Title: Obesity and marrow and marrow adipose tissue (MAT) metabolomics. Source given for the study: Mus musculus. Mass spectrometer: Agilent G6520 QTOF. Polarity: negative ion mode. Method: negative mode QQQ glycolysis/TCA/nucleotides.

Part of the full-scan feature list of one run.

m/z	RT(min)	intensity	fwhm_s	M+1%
442.870	18.02	8.4e2	9	-
500.261	18.02	7.8e2	12	-
331.925	18.02	7.1e2	9	-
681.364	18.02	6.7e2	9	-
435.283	18.03	1.0e3	19	-
421.224	18.03	8.5e2	13	-
403.192	18.03	7.1e2	10	-
527.282	18.05	9.9e2	26	-
177.043	18.05	9.0e2	10	-
681.349	18.05	7.5e2	26	-
591.327	18.05	6.8e2	54	-
365.901	18.07	1.1e3	12	-
699.347	18.07	1.0e3	6	-
544.303	18.07	9.2e2	53	-
543.288	18.07	8.6e2	11	-
621.322	18.07	8.2e2	16	-
460.243	18.08	1.1e3	20	-
390.129	18.08	1.0e3	7	-
335.799	18.08	8.2e2	16	-
333.111	18.08	6.9e2	7	-
332.133	18.10	8.5e2	14	-
332.920	18.12	1.3e3	41	-
500.272	18.13	8.3e2	29	-
605.346	18.13	8.3e2	48	47
448.264	18.13	8.0e2	16	-
460.235	18.17	1.1e3	53	-
528.292	18.17	8.3e2	26	-
506.296	18.17	8.0e2	15	-
621.330	18.18	8.2e2	12	-
194.909	18.20	7.6e2	24	-
464.270	18.22	1.0e3	16	-
544.297	18.22	8.3e2	9	-
209.063	18.22	8.3e2	6	-
664.345	18.22	7.6e2	24	-
214.917	18.22	7.5e2	38	-
435.286	18.23	9.2e2	27	-
431.276	18.23	6.9e2	45	-
346.087	18.25	9.5e2	12	-
291.101	18.25	8.8e2	20	-
360.145	18.25	8.6e2	47	-
136.891	18.25	7.1e2	17	-
558.320	18.25	6.8e2	30	-
119.018	18.27	1.2e3	29	-
458.226	18.27	9.9e2	44	-
331.921	18.28	8.7e2	42	-
304.063	18.30	1.0e3	9	-
332.139	18.30	9.5e2	11	-
177.044	18.30	7.0e2	10	-
419.214	18.31	1.1e3	21	-
636.359	18.31	9.1e2	73	-
621.325	18.31	8.7e2	62	48
338.896	18.31	7.9e2	11	-
541.289	18.31	6.7e2	9	-
288.068	18.35	1.1e3	16	-
260.921	18.35	1.0e3	37	-
446.236	18.36	1.3e3	9	-
377.090	18.36	7.7e2	63	-
374.142	18.36	7.2e2	11	-
356.996	18.36	7.2e2	31	-
403.190	18.36	7.1e2	29	-
663.346	18.38	1.2e3	27	-
699.353	18.38	9.7e2	27	50
397.868	18.38	8.1e2	42	-
261.058	18.40	1.1e3	8	-
545.294	18.40	9.3e2	20	-
128.036	18.40	8.5e2	37	-
511.285	18.40	6.9e2	22	-
270.939	18.41	9.4e2	14	-
514.288	18.41	7.6e2	6	-
432.264	18.41	7.2e2	13	-
585.338	18.41	7.0e2	39	-
674.355	18.41	6.7e2	7	-
637.347	18.43	1.2e3	16	-
681.355	18.45	7.4e2	32	-
516.288	18.46	1.2e3	72	-
293.892	18.46	1.0e3	25	-
401.201	18.46	8.9e2	43	-
232.802	18.46	8.3e2	12	-
159.894	18.46	7.7e2	12	-
236.871	18.46	7.3e2	15	-
664.337	18.46	7.2e2	14	-
238.870	18.46	7.1e2	14	-
156.946	18.48	1.0e3	35	-
675.350	18.48	7.1e2	30	-
329.926	18.48	6.9e2	25	-
330.818	18.50	1.3e3	12	-
270.901	18.50	1.1e3	14	-
237.873	18.50	8.1e2	16	-
236.803	18.50	7.9e2	14	-
445.244	18.51	1.2e3	11	-
389.127	18.51	1.0e3	11	-
160.891	18.51	1.0e3	9	-
337.813	18.51	9.5e2	14	-
420.225	18.51	7.4e2	9	-
262.837	18.51	6.7e2	7	-
240.872	18.53	1.2e3	15	-
234.803	18.53	1.2e3	12	-
727.364	18.53	1.1e3	173	-
177.042	18.53	9.2e2	20	-
380.977	18.53	9.1e2	14	-
328.961	18.53	7.9e2	23	-
291.101	18.55	8.3e2	13	-
729.367	18.55	7.9e2	12	-
581.363	18.56	8.6e2	8	-
348.094	18.56	6.8e2	21	-
338.898	18.60	1.2e3	16	-
293.895	18.60	1.0e3	9	-
291.096	18.60	8.3e2	18	-
431.183	18.60	8.2e2	46	-
506.288	18.60	7.7e2	12	-
332.135	18.60	7.4e2	14	-
519.285	18.60	7.3e2	5	-
514.291	18.61	9.9e2	19	-
404.998	18.61	7.8e2	47	-
419.218	18.63	1.2e3	22	-
288.070	18.63	1.1e3	51	-
506.298	18.63	8.3e2	20	-
335.909	18.65	1.1e3	7	-
253.016	18.65	1.1e3	15	-
545.299	18.65	8.8e2	42	-
518.287	18.65	8.2e2	20	-
275.108	18.65	7.7e2	34	-
270.928	18.66	1.0e3	16	-
675.356	18.68	7.8e2	15	-
252.979	18.68	7.0e2	7	-
460.240	18.70	1.1e3	13	-
259.927	18.70	1.0e3	12	-
177.037	18.70	8.5e2	7	-
519.276	18.70	7.7e2	11	-
421.223	18.71	9.0e2	32	-
352.862	18.71	8.8e2	46	-
511.290	18.71	7.1e2	14	-
514.298	18.73	9.2e2	9	-
330.091	18.73	7.2e2	7	-
420.230	18.73	7.2e2	11	-
356.998	18.73	6.7e2	23	-
250.048	18.75	6.7e2	19	-
435.284	18.76	1.1e3	25	-
156.948	18.76	8.4e2	26	-
474.257	18.78	1.2e3	40	-
699.362	18.78	9.8e2	21	-
390.131	18.80	1.2e3	72	-
477.269	18.80	1.2e3	81	-
332.140	18.80	8.7e2	13	-
459.309	18.80	8.4e2	15	-
500.264	18.80	7.5e2	6	-
346.097	18.81	9.0e2	30	-
390.136	18.81	7.0e2	9	-
348.879	18.83	1.1e3	10	-
672.340	18.83	6.7e2	114	-
261.060	18.85	1.3e3	41	-
348.882	18.85	1.0e3	51	-
546.318	18.85	1.0e3	38	-
367.889	18.85	8.6e2	48	-
528.296	18.85	8.3e2	18	-
418.235	18.86	1.0e3	11	-
665.339	18.86	8.5e2	60	-
374.143	18.86	7.0e2	22	-
375.182	18.88	8.2e2	58	-
448.277	18.88	6.7e2	9	-
230.921	18.90	6.8e2	7	-
212.935	18.93	1.0e3	14	-
601.330	18.93	6.9e2	7	-
664.350	18.93	6.7e2	14	-
543.294	18.96	8.6e2	12	-
565.275	18.96	7.7e2	12	-
474.256	18.98	1.2e3	20	-
341.035	18.98	1.2e3	82	-
119.015	18.98	1.2e3	17	-
458.225	18.98	1.0e3	13	-
519.284	18.98	8.4e2	16	-
208.072	18.98	7.1e2	25	-
520.299	18.98	6.8e2	9	-
293.894	18.99	1.0e3	37	-
605.346	18.99	9.1e2	42	-
500.269	18.99	7.7e2	6	-
581.363	19.01	8.8e2	27	-
281.251	19.01	7.1e2	22	-
390.255	19.03	1.2e3	184	-
294.893	19.03	1.0e3	39	-
699.354	19.03	8.3e2	5	-
329.930	19.03	7.4e2	13	-
328.960	19.03	6.9e2	21	-
558.330	19.03	6.8e2	10	-
346.097	19.04	8.3e2	25	-
431.279	19.04	6.7e2	56	-
401.199	19.06	7.8e2	12	-
227.203	19.06	7.6e2	96	-
195.035	19.06	7.2e2	12	-
447.268	19.08	1.1e3	7	-
518.291	19.08	7.8e2	18	-
681.356	19.08	7.8e2	14	-
364.240	19.09	8.4e2	13	-
440.875	19.09	8.0e2	138	-
325.179	19.09	7.1e2	6	-
637.340	19.11	1.0e3	13	61
511.284	19.11	7.2e2	23	-
360.144	19.11	7.1e2	23	-
331.920	19.11	6.9e2	10	-
516.285	19.13	1.1e3	12	-
